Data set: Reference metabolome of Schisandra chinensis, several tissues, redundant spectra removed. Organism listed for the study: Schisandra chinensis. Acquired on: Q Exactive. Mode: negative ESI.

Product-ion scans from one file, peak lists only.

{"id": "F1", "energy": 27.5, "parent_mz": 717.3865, "masses": [59.0137, 61.9883, 70.0191, 71.0139, 73.0294, 78.9590, 116.9282, 120.0467, 121.0296, 171.1036, 200.8482, 277.2170, 469.3331, 470.3373, 483.3448, 511.3450, 537.0558, 577.2658, 628.3638, 648.1008], "heights": [8, 4, 2, 5, 4, 5, 6, 2, 4, 3, 3, 8, 100, 21, 4, 4, 2, 3, 4, 2]}

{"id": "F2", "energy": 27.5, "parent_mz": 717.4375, "masses": [71.9582, 91.9456, 137.0246, 165.0193, 285.0807, 314.3004], "heights": [14, 16, 92, 100, 14, 14]}

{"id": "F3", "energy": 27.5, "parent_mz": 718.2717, "masses": [61.9883], "heights": [100]}

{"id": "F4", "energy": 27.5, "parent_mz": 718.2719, "masses": [61.9883], "heights": [100]}

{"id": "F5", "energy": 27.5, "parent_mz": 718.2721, "masses": [61.9883], "heights": [100]}

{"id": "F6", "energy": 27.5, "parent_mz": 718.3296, "masses": [61.9884], "heights": [100]}

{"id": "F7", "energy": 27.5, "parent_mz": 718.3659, "masses": [59.0139, 61.9883, 83.0505, 101.0247, 171.1028, 197.1183, 198.1226, 209.1183, 210.1229, 227.1288, 253.0921, 273.1715, 328.2223, 433.2107], "heights": [3, 100, 2, 2, 5, 41, 2, 34, 2, 6, 5, 6, 2, 2]}

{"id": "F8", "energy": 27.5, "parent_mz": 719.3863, "masses": [59.0138, 61.9883, 69.0431, 71.0139, 83.0139, 83.0503, 101.0244, 125.0972, 163.1131, 165.1286, 171.1026, 191.1084, 209.1183, 210.1217, 227.1290, 235.0822, 253.0928, 273.1708, 274.1743], "heights": [3, 3, 3, 3, 3, 5, 3, 3, 4, 2, 2, 2, 100, 9, 10, 2, 11, 81, 7]}

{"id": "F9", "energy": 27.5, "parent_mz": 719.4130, "masses": [59.0139, 103.0151], "heights": [100, 92]}

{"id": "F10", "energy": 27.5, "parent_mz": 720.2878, "masses": [61.9883], "heights": [100]}

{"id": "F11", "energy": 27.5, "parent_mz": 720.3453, "masses": [61.9883], "heights": [100]}

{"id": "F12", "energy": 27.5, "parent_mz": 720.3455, "masses": [61.9883], "heights": [100]}

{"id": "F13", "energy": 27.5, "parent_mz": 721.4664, "masses": [78.9591, 96.9698, 152.9960, 171.1031, 211.1335, 229.1442, 242.1303, 255.2328, 255.2583, 256.2367, 264.8453, 329.2332, 377.0068, 391.2267, 409.2368, 423.9223, 425.3441, 451.3232, 465.2240, 469.3330, 470.3394, 554.5938, 635.7681, 721.4691], "heights": [100, 9, 44, 5, 6, 3, 3, 68, 4, 6, 2, 8, 3, 18, 4, 3, 7, 3, 7, 25, 5, 3, 3, 63]}

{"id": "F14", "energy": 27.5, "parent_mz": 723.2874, "masses": [85.0297, 93.0348, 96.9604, 119.0509, 163.0404, 173.0457, 191.0563, 192.0596, 337.0931, 338.0963], "heights": [6, 4, 4, 2, 2, 2, 100, 4, 24, 2]}

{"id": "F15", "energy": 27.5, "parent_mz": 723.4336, "masses": [59.0139, 61.9882, 71.0138, 83.0503, 163.1128, 165.1284, 209.1183, 210.1214, 227.1288, 228.1338, 253.0923, 277.2173, 278.2210], "heights": [4, 3, 2, 4, 4, 2, 100, 6, 15, 2, 8, 54, 4]}

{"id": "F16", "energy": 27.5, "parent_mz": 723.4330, "masses": [59.0138, 71.0138, 83.0503, 89.0246, 101.0246, 163.1129, 209.1184, 210.1217, 227.1290, 235.0825, 253.0930, 277.2173, 278.2206], "heights": [4, 4, 3, 2, 2, 2, 74, 6, 8, 5, 9, 100, 11]}

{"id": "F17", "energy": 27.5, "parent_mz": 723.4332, "masses": [59.0138, 69.0005, 71.0138, 83.0504, 101.0246, 113.0245, 163.1130, 165.1284, 209.1184, 210.1219, 227.1290, 235.0822, 253.0930, 277.2173, 278.2209], "heights": [5, 2, 4, 4, 3, 2, 3, 2, 85, 6, 11, 4, 10, 100, 12]}

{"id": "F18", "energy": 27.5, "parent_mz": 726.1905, "masses": [61.9883], "heights": [100]}

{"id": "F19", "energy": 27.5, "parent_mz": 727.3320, "masses": [59.0138, 61.9882, 69.0618, 71.0137, 85.0296, 121.0296, 163.1127, 191.0567, 201.1133, 209.1184, 210.1219, 227.1289, 235.0820, 253.0929, 437.2032, 445.2076, 629.3167, 727.3330], "heights": [3, 3, 13, 4, 2, 2, 3, 7, 26, 100, 6, 26, 6, 12, 3, 13, 2, 20]}

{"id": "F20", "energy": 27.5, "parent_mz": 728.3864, "masses": [61.9883, 85.0045, 503.3382, 504.3406, 665.3914, 666.3924], "heights": [100, 2, 29, 6, 8, 2]}

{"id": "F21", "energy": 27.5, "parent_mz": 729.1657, "masses": [93.0348, 134.0375, 135.0455, 161.0244, 173.0453, 179.0351, 189.0171, 191.0567, 201.0176, 202.0212, 375.0698, 376.0735], "heights": [2, 12, 22, 5, 3, 23, 12, 3, 39, 2, 100, 12]}

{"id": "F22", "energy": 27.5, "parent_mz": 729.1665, "masses": [85.0296, 93.0347, 133.0295, 134.0376, 135.0454, 161.0245, 179.0350, 189.0173, 191.0562, 201.0171, 353.0856, 375.0699, 376.0734, 391.0436, 567.1306], "heights": [3, 3, 4, 6, 26, 13, 22, 4, 29, 14, 2, 100, 11, 4, 2]}

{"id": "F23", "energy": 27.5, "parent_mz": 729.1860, "masses": [99.9259, 116.9287, 117.9289], "heights": [13, 100, 6]}

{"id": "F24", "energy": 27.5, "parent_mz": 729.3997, "masses": [127.0462, 173.1867, 251.2043, 654.0004], "heights": [100, 87, 89, 96]}

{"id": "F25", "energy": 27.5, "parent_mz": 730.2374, "masses": [96.9603, 115.9207, 116.9289, 497.9299, 601.1970, 694.3131, 730.2369], "heights": [16, 7, 12, 5, 5, 5, 100]}

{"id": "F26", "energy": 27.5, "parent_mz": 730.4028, "masses": [61.9883], "heights": [100]}

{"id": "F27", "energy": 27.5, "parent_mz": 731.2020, "masses": [99.9259, 116.9287, 117.9289], "heights": [13, 100, 7]}

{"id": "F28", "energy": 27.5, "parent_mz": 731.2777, "masses": [121.0298, 135.0453, 149.0245, 152.0114, 163.0404, 164.0481, 169.0512, 179.0714, 193.0142, 208.0378, 209.0412, 223.0613, 224.0643, 385.1140, 386.1164], "heights": [4, 3, 30, 5, 5, 26, 3, 9, 15, 34, 3, 100, 6, 20, 2]}

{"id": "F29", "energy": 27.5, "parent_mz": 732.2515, "masses": [61.9883], "heights": [100]}

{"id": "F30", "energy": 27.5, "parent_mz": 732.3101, "masses": [61.9884, 209.1186, 211.1338], "heights": [100, 2, 3]}

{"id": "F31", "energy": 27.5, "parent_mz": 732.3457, "masses": [61.9883], "heights": [100]}

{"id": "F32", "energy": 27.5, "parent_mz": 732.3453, "masses": [61.9883], "heights": [100]}

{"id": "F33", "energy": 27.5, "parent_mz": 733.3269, "masses": [75.0087, 99.9259, 116.9287, 117.0197, 117.9286], "heights": [2, 12, 100, 4, 6]}

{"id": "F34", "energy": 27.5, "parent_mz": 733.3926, "masses": [61.9884, 82.9544, 84.9513, 85.0044], "heights": [4, 3, 10, 100]}

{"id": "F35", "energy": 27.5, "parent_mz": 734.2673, "masses": [61.9883], "heights": [100]}

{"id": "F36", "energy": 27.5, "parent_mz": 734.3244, "masses": [61.9883], "heights": [100]}

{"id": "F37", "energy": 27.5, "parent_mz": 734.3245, "masses": [61.9883], "heights": [100]}

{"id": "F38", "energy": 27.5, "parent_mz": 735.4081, "masses": [59.0139, 103.0151], "heights": [100, 69]}

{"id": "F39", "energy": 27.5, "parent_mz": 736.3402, "masses": [61.9883], "heights": [100]}

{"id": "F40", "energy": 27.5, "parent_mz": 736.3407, "masses": [61.9883], "heights": [100]}

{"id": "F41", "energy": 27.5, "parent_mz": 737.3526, "masses": [59.0138, 61.9883, 71.0137, 88.9880, 125.0247, 191.0564, 192.0348, 192.9876, 197.1180, 209.1184, 210.1225, 223.1341, 227.1284, 253.0930, 309.2075, 351.1907, 417.3772, 459.2240, 570.6306, 651.3441, 700.1665, 737.3517], "heights": [5, 100, 3, 4, 4, 4, 3, 3, 11, 30, 4, 15, 3, 4, 4, 3, 3, 5, 3, 4, 3, 8]}

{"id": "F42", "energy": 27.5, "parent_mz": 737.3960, "masses": [59.0138, 61.9883, 71.0139, 80.9653, 83.0504, 163.1134, 165.1284, 183.1391, 191.0563, 209.1184, 210.1227, 227.1290, 253.0937], "heights": [2, 100, 2, 2, 2, 2, 5, 16, 6, 56, 3, 25, 3]}

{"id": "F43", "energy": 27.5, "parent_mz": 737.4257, "masses": [71.0038, 71.0073, 177.1335, 209.1183, 210.1227, 227.1281, 255.2334, 277.2159, 279.2349, 505.6862, 709.6721], "heights": [18, 14, 13, 100, 14, 19, 47, 19, 22, 15, 15]}

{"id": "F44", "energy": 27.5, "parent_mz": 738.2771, "masses": [56.9843, 61.9883, 64.0313, 225.0752, 279.2345, 355.1185, 463.7476, 533.2175, 544.9064], "heights": [15, 27, 11, 14, 17, 22, 15, 100, 15]}

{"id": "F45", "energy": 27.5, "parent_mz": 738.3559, "masses": [61.9883], "heights": [100]}

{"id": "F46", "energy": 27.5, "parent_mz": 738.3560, "masses": [61.9883], "heights": [100]}

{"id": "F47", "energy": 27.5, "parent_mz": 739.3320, "masses": [61.9883, 71.0136, 78.9591, 109.0660, 163.1136, 191.0558, 207.1026, 209.1184, 223.1356, 225.1129, 227.1290, 228.8042, 461.2037, 635.3077, 636.3130, 653.3186, 671.3286, 672.3320, 739.3298], "heights": [100, 3, 2, 3, 4, 3, 12, 23, 2, 10, 7, 2, 4, 7, 3, 9, 13, 3, 6]}

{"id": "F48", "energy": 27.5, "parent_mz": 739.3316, "masses": [61.9883, 71.0138, 80.9651, 85.0291, 87.0088, 88.9881, 125.0245, 207.1026, 209.1180, 225.0074, 225.1128, 227.1298, 461.2026, 635.3063, 653.3147, 671.3303, 739.3250], "heights": [100, 4, 10, 2, 3, 6, 5, 5, 15, 4, 8, 5, 3, 3, 4, 5, 22]}

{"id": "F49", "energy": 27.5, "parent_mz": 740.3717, "masses": [61.9883], "heights": [100]}

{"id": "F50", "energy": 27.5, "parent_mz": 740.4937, "masses": [61.9883], "heights": [100]}

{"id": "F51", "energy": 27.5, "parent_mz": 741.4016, "masses": [61.9883, 249.1497, 250.1530, 491.2449], "heights": [4, 100, 9, 7]}
